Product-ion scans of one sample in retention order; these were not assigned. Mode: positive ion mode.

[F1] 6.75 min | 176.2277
strong (>30%): 146.103 142.979 174.074

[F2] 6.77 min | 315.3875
strong (>30%): 215.082 313.048 291.794 297.179 135.001 218.116 299.179 203.906 313.199 313.147

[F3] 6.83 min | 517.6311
strong (>30%): 420.278 450.103 219.771 454.182 385.175 386.782 434.138 198.950 265.960 453.173

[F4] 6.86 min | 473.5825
strong (>30%): 397.963 371.217 308.135 195.045 406.218 327.833 345.239 447.199 465.012 331.090

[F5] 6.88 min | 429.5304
strong (>30%): 311.326 427.225 88.874 365.253 280.339 311.292 312.294 226.955 394.778 351.803

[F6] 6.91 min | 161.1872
strong (>30%): 146.083 117.964 145.078 106.065 90.945 131.059 147.083 147.108

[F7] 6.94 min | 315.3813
strong (>30%): 313.210 298.914 225.226 243.807 184.164 299.255 300.268
medium (5-30%): 301.234 100.958 313.175

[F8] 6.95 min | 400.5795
strong (>30%): 311.292 339.278 383.266 227.054 121.100 272.075 103.038
medium (5-30%): 325.075 145.044 332.945

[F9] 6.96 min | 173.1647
strong (>30%): 135.082 93.091 168.148 160.101
medium (5-30%): 114.957

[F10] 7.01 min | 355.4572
strong (>30%): 295.277 298.996 331.306 273.923 113.077 293.830 313.298 91.055 135.004 263.234

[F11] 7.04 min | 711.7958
strong (>30%): 673.407 709.454 686.398 708.405 430.914 289.156 226.949 709.661 248.013 638.908

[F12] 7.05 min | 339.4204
strong (>30%): 135.002 286.890 240.938 255.056 229.067 275.978 296.147 337.186 171.027 285.174

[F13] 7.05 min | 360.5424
strong (>30%): 348.203 269.292 308.302 148.955 314.225 268.268 242.869 311.149 341.258 303.070

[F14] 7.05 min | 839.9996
strong (>30%): 802.380 271.789 223.095 817.869 95.072 392.027 810.114 815.916 634.885 815.333

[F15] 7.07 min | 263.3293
strong (>30%): 261.129 134.999 223.101 228.222
medium (5-30%): 123.077 128.949 243.114 199.180 261.091

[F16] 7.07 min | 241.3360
strong (>30%): 223.204 205.194 121.100 167.143 135.115 168.925 101.094 187.113 197.104 226.147

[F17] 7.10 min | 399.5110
strong (>30%): 149.022 359.133 203.065 311.290 299.151 267.193 397.241 293.128 245.886 397.335

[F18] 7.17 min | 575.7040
strong (>30%): 533.645 534.353 312.288 553.346 469.343 535.389 499.052 233.069 369.261 291.230

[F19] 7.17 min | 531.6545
strong (>30%): 378.103 105.004 307.179 293.865 529.308 220.916 229.088 284.244 529.232 250.951

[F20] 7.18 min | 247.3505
strong (>30%): 245.097 229.218 189.166 159.065
medium (5-30%): 167.015 135.006 186.942 219.057 244.208 116.931

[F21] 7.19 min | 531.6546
strong (>30%): 487.407 523.558 414.064 200.947 215.947 433.495 260.805 511.350 529.315 326.037

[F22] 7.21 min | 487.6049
strong (>30%): 473.685 446.777 347.316 242.792 357.228 445.437 187.010 485.314 485.225 485.106

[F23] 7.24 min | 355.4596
strong (>30%): 85.101 338.339 208.152 113.081 219.083 313.283 353.200 255.158 163.141 224.259

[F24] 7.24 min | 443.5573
strong (>30%): 102.093 376.387 406.719 330.963 382.289 383.263 319.121 398.900 402.900 426.320

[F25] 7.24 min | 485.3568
strong (>30%): 101.008 414.128 482.294 185.982 296.949 398.141 443.289 393.241 402.217 285.879

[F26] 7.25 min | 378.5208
strong (>30%): 328.131 335.697 207.957 323.705 194.867 229.944 245.126 271.209 226.062 333.753

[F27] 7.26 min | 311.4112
strong (>30%): 309.131 284.116 249.013 309.175 222.107 125.063 286.903 161.094 309.278
medium (5-30%): 288.811

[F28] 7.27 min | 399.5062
strong (>30%): 381.356 338.030 301.095 299.255 192.933 106.020 268.294 309.267 379.315 397.233

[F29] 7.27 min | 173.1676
strong (>30%): 112.956 121.100 122.982 138.993

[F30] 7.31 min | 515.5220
strong (>30%): 314.994 411.303 482.329 187.974 142.943 313.985 513.260 483.326 247.978 298.164

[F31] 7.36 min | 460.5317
strong (>30%): 458.414 412.886 305.089 424.260 360.174 457.344 458.326 193.190 335.175 424.317

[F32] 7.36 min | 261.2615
strong (>30%): 259.116 138.115 184.109 132.924
medium (5-30%): 259.089 201.201

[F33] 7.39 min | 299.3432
strong (>30%): 257.242 112.123 216.020 125.130 172.137 214.913 256.234

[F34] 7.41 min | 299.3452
strong (>30%): 257.262 141.160 96.086 223.003 193.149 237.215 229.097 283.054

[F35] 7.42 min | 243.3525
strong (>30%): 238.123 95.086 207.206 109.097 211.146 212.133 241.068 195.173

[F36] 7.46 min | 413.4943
strong (>30%): 155.098 252.868 353.267 393.387 411.404 393.186 236.921 327.109 144.013 287.956

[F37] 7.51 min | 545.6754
strong (>30%): 141.079 423.199 221.141 496.281 543.230 479.316 159.191 240.114 407.952 501.142

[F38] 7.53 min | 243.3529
strong (>30%): 103.074 144.970 145.097 201.187 173.154 214.155 241.163 112.028 153.166 171.024

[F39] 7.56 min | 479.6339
strong (>30%): 422.843 284.263 397.268 435.331 133.084 134.996 477.355 207.063 413.262 297.120

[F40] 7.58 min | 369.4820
strong (>30%): 268.314 340.181 183.080 329.246 353.305 353.241 156.979 219.122 352.079 350.334

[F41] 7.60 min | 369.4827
strong (>30%): 278.224 362.160 257.161 327.681 161.094 89.974 187.143 148.883 146.811 267.090

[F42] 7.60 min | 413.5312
strong (>30%): 411.194 247.017 185.048 277.935 353.286 363.422 288.936 411.343 411.311 283.081

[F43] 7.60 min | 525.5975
strong (>30%): 514.586 514.433 363.912 304.201 388.968 511.927 441.753 228.866 523.786 315.001

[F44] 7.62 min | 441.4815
strong (>30%): 386.054 324.229 429.061 426.259 166.024 187.097 354.286 269.103 371.198 252.088

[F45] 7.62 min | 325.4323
strong (>30%): 285.281 113.936 186.178 183.853 303.275 285.144 198.083 267.265 264.958

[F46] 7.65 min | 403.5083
strong (>30%): 171.136
medium (5-30%): 358.244 167.903 172.138 173.141 229.242 175.147 270.978 347.365 91.055

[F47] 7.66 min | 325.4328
strong (>30%): 205.055 307.880 193.149 323.903 285.274 156.944 279.234 323.248 323.205

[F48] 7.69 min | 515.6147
strong (>30%): 372.245 381.291 489.341 206.983 233.068 243.943 376.970 449.216 84.930 260.920

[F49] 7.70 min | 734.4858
strong (>30%): 667.146 671.166 732.807 520.193 721.261 731.483 346.771 663.374 732.449 135.001

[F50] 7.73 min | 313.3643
strong (>30%): 311.161 135.005 161.097 184.201 186.110 149.889 135.034
medium (5-30%): 240.234 168.073

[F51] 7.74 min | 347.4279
strong (>30%): 345.142 305.246 273.215 151.092 287.190 277.942 203.173 307.266 331.260 345.099

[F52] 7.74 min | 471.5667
strong (>30%): 270.983 469.300 218.028 359.024 469.511 199.776 251.128 414.890 436.105 469.161

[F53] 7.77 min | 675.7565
strong (>30%): 672.934 672.440 675.746
medium (5-30%): 240.756 224.209 650.838 338.855 673.940 674.084 226.955

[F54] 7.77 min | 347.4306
strong (>30%): 327.199 345.077 105.035 263.105 345.151 305.243 310.273 345.239 331.949 251.207

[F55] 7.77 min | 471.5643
strong (>30%): 469.381 332.954 437.835 95.047 340.395 431.199 333.957 401.707 403.208 448.361

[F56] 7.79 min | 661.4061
strong (>30%): 661.408 276.150 591.977 313.302 514.226 658.919 359.235 158.963 372.937 628.909

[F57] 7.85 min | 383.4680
strong (>30%): 381.297 295.184 135.001 381.202 314.200 366.384 252.043 352.333 331.212
medium (5-30%): 334.961

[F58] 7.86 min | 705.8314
strong (>30%): 501.374 702.443 508.268 135.008 659.164 415.267 659.455 220.931 503.480 268.963

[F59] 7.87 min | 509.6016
strong (>30%): 343.212 207.883 187.026 416.261 187.871 288.919 466.321 507.318 283.010 449.791

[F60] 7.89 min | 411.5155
strong (>30%): 276.071 152.040 309.054 222.181 235.054 379.994 409.107 134.999 272.985 103.894

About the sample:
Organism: Homo sapiens
MS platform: maXis
Sample: material: skin swab; extract: ethanol-water (1:1); clinical group: healthy; method: electrospray ionization (positive), C18 reverse phase, maXis Impact
Data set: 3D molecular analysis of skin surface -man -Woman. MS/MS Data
